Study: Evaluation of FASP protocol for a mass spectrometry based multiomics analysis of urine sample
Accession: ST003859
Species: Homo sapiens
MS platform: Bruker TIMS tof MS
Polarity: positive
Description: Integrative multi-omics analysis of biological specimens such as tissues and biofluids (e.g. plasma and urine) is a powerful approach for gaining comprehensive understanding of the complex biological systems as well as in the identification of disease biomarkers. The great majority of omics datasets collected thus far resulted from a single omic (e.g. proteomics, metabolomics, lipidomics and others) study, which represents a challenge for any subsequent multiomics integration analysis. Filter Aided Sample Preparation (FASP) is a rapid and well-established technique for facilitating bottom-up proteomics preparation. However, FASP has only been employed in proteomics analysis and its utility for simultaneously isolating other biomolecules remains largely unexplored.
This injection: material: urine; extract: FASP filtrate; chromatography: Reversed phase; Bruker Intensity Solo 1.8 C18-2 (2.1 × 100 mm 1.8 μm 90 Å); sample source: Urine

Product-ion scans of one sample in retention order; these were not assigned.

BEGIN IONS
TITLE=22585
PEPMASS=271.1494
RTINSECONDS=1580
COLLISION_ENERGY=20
56.9631 67
57.0686 100
72.0153 11
128.0001 11
150.9323 75
178.1439 11
195.1107 11
201.1100 11
211.0163 11
230.8047 11
254.2488 46
END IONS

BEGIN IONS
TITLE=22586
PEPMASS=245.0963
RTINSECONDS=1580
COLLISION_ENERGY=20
58.0647 100
173.0004 57
173.9378 24
183.7805 24
200.8427 24
203.1659 24
235.0746 24
237.2872 24
245.0976 68
END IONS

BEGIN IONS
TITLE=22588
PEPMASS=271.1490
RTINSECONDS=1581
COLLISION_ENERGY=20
45.0338 100
53.9668 11
72.9333 54
87.0951 11
158.8277 11
160.9090 32
164.9772 61
167.9137 58
168.8248 11
171.0993 11
174.2053 11
183.9086 40
187.0917 58
227.8486 11
END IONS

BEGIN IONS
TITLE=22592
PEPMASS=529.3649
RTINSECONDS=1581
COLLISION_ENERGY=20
121.0626 48
133.0892 13
134.9195 13
159.9826 13
162.9103 13
177.1087 100
194.9681 59
402.0002 16
404.2296 20
470.2139 84
471.8415 36
477.2404 14
494.7157 41
529.3646 16
END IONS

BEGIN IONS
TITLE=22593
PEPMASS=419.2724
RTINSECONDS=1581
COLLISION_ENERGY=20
59.8943 7
97.9217 7
134.8337 7
149.0204 28
165.0920 42
176.9964 26
251.7367 7
319.8506 27
325.0555 7
335.6680 7
361.0027 8
361.1042 7
370.8521 7
419.2700 100
END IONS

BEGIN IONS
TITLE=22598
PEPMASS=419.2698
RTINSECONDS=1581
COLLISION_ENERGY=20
40.9606 27
50.9437 7
143.9003 7
164.1766 7
209.8716 19
241.7971 7
271.8751 32
314.1205 26
337.4066 7
419.2707 100
END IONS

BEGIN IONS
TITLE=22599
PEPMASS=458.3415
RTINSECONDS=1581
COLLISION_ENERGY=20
40.9762 74
45.0323 49
165.1242 100
202.9150 14
205.8766 14
222.8515 14
228.7653 14
272.1541 65
291.9270 14
322.7784 14
403.7748 14
414.7058 14
416.5066 14
428.6807 14
END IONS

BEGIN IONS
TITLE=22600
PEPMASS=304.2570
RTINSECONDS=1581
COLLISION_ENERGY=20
100.0987 22
113.9951 22
146.9647 66
157.8586 22
185.1467 22
209.0547 98
226.7728 22
231.9566 100
236.1796 22
264.1809 22
280.3517 22
290.8806 22
300.8834 22
END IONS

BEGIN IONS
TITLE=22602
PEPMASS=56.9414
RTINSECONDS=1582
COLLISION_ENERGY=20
40.3122 100
41.4224 100
54.7176 100
END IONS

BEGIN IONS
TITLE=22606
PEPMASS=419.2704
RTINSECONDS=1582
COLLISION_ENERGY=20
48.0426 5
169.0796 28
264.9199 18
268.7271 5
284.6895 5
307.7433 5
325.0641 5
344.9226 5
347.8824 25
359.2148 12
419.2706 100
END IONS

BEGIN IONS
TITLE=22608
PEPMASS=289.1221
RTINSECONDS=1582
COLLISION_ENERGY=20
56.9408 96
119.9650 100
173.0888 93
214.0799 16
END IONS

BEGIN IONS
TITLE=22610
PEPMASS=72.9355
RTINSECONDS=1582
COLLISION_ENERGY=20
41.6158 10
48.7160 10
55.9340 100
60.9499 10
63.6893 10
72.9361 49
END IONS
